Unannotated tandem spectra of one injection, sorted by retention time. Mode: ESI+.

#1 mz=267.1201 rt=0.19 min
    98.9771 <55>
    108.9621 <157>
    110.0704 <96>
    116.9879 <53>
    126.9718 <118>
    127.9737 <50>
    128.9705 <61>
    134.9993 <159>
    138.9724 <197>
    139.9741 <55>
    140.9703 <66>
    144.9831 <203>
    154.9679 <231>
    155.9677 <69>
    156.9648 <58>
    162.9933 <483>
    163.9951 <101>
    164.9930 <145>
    172.9772 <202>
    173.9796 <59>
    174.9769 <85>
    181.0054 <54>
    182.9629 <345>
    183.9641 <73>
    184.9612 <169>
    190.9890 <628>
    191.9907 <111>
    192.9874 <131>
    200.9732 <372>
    201.9734 <101>
    202.9709 <126>
    215.0698 <39>
    218.9828 <999>
    219.9844 <232>
    220.9829 <361>
    222.9805 <50>

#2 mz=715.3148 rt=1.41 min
    116.0713 <49>
    145.0488 <33>
    164.1055 <41>
    170.0830 <39>
    171.0767 <31>
    212.1317 <64>
    213.1358 <38>
    214.1411 <33>
    226.1194 <33>
    229.1562 <366>
    230.1385 <128>
    233.1283 <36>
    243.1006 <38>
    307.1657 <999>
    308.1700 <133>
    319.1656 <45>
    337.1744 <232>
    338.1747 <39>
    355.1866 <467>
    356.1928 <63>
    373.1963 <400>
    374.1962 <64>
    392.1947 <53>
    517.2365 <112>
    535.2500 <36>
    543.2402 <32>
    554.2413 <63>
    679.2909 <179>
    680.2935 <105>
    697.3007 <151>
    715.3074 <97>

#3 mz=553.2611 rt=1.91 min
    97.0291 <63>
    116.0714 <136>
    127.0364 <58>
    164.1054 <110>
    170.0778 <71>
    196.1320 <75>
    210.1142 <121>
    212.1245 <77>
    213.1357 <111>
    228.1221 <226>
    229.1531 <330>
    230.1408 <225>
    244.1347 <50>
    307.1651 <999>
    308.1691 <162>
    319.1691 <106>
    323.1484 <72>
    337.1021 <94>
    337.1764 <216>
    355.1862 <289>
    356.1910 <84>
    365.1457 <49>
    373.1965 <170>
    392.1945 <80>
    408.2317 <68>
    453.1697 <47>
    517.2379 <239>
    518.2405 <79>
    535.2519 <126>

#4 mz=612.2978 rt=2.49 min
    86.0965 <39>
    164.1075 <52>
    171.1134 <46>
    173.0929 <39>
    175.1062 <41>
    194.1174 <60>
    205.1339 <44>
    212.1021 <46>
    221.1283 <110>
    230.1376 <117>
    233.1296 <67>
    249.1237 <122>
    251.1367 <35>
    253.1183 <548>
    254.1214 <77>
    261.1230 <282>
    262.1256 <58>
    279.1340 <41>
    283.1286 <144>
    288.1919 <57>
    298.1781 <35>
    301.1380 <55>
    315.1560 <60>
    319.1508 <48>
    366.2018 <999>
    367.2061 <204>
    368.2121 <47>
    378.2022 <644>
    379.2046 <175>
    392.1933 <55>
    396.2132 <397>
    397.2125 <97>
    414.2229 <73>
    432.2337 <180>
    433.2390 <37>
    594.2908 <36>

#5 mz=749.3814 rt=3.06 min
    194.1177 <62>
    197.1292 <44>
    211.1438 <45>
    229.1548 <116>
    230.1383 <102>
    261.1599 <162>
    289.1555 <167>
    291.1697 <150>
    309.1815 <39>
    310.2115 <48>
    312.1926 <40>
    319.1642 <149>
    360.2301 <42>
    388.2226 <272>
    389.2268 <69>
    392.1910 <108>
    418.2343 <154>
    419.2357 <43>
    425.2746 <113>
    436.2439 <71>
    471.2343 <74>
    503.2865 <999>
    504.2894 <313>
    505.2921 <55>
    533.2969 <508>
    534.2996 <191>
    551.3067 <162>
    552.3119 <59>
    569.3170 <48>
    598.2977 <55>
    713.3602 <747>
    714.3652 <325>
    715.3665 <93>
    731.3699 <153>
    732.3728 <71>
    749.3826 <231>

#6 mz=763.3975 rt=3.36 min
    194.1179 <99>
    211.1435 <157>
    229.1540 <79>
    230.1378 <135>
    261.1610 <287>
    262.1646 <48>
    289.1549 <143>
    291.1698 <275>
    309.1821 <48>
    319.1660 <177>
    326.2072 <146>
    337.1742 <63>
    374.2444 <65>
    392.1922 <176>
    393.1948 <60>
    402.2393 <157>
    403.2417 <54>
    432.2487 <128>
    433.2496 <65>
    439.2908 <83>
    471.2351 <150>
    517.2377 <49>
    517.3019 <999>
    518.3063 <357>
    519.3090 <82>
    547.3121 <724>
    548.3146 <191>
    549.3208 <68>
    565.3228 <235>
    566.3297 <65>
    727.3734 <748>
    728.3801 <376>
    729.3839 <63>
    745.3856 <213>
    746.3908 <80>
    763.4014 <169>

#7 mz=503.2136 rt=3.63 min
    130.0646 <113>
    156.0801 <38>
    159.0915 <32>
    183.0914 <218>
    184.0758 <486>
    185.0779 <76>
    188.0709 <108>
    199.1077 <38>
    211.0859 <33>
    229.0970 <999>
    229.1532 <35>
    230.0998 <152>
    255.1474 <41>

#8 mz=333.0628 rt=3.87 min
    105.0336 <555>
    131.0020 <41>
    149.0604 <999>
    150.0624 <162>
    333.0610 <522>

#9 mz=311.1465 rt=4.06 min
    81.0696 <53>
    105.0341 <350>
    149.0602 <436>
    180.0828 <54>
    205.0748 <67>
    206.0844 <168>
    207.0908 <127>
    234.0768 <55>
    235.0899 <54>
    236.1647 <53>
    251.1264 <61>
    263.0815 <999>
    264.0855 <89>
    281.0938 <100>
    309.0892 <71>
    309.1663 <69>

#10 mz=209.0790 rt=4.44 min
    124.0208 <63>
    135.0121 <142>
    136.0188 <124>
    138.1290 <73>
    154.0744 <42>
    165.9778 <150>
    167.9942 <999>
    168.9927 <70>
    183.1501 <46>
    194.0061 <95>

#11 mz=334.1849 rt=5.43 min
    105.0336 <512>
    106.0374 <34>
    123.0793 <41>
    131.0016 <52>
    139.0064 <48>
    149.0593 <999>
    150.0641 <55>

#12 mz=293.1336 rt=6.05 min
    123.0812 <83>
    139.0068 <55>
    157.0176 <56>
    211.1020 <256>
    212.1026 <52>
    229.1108 <576>
    247.1223 <659>
    248.1270 <56>
    265.1324 <999>
    283.1469 <103>

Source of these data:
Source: Homo sapiens
Acquired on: maXis
This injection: clinical group: preterm infant; method: C18 RP-UHPLC, positive mode, Bruker maXis; material: milk feed
Dataset: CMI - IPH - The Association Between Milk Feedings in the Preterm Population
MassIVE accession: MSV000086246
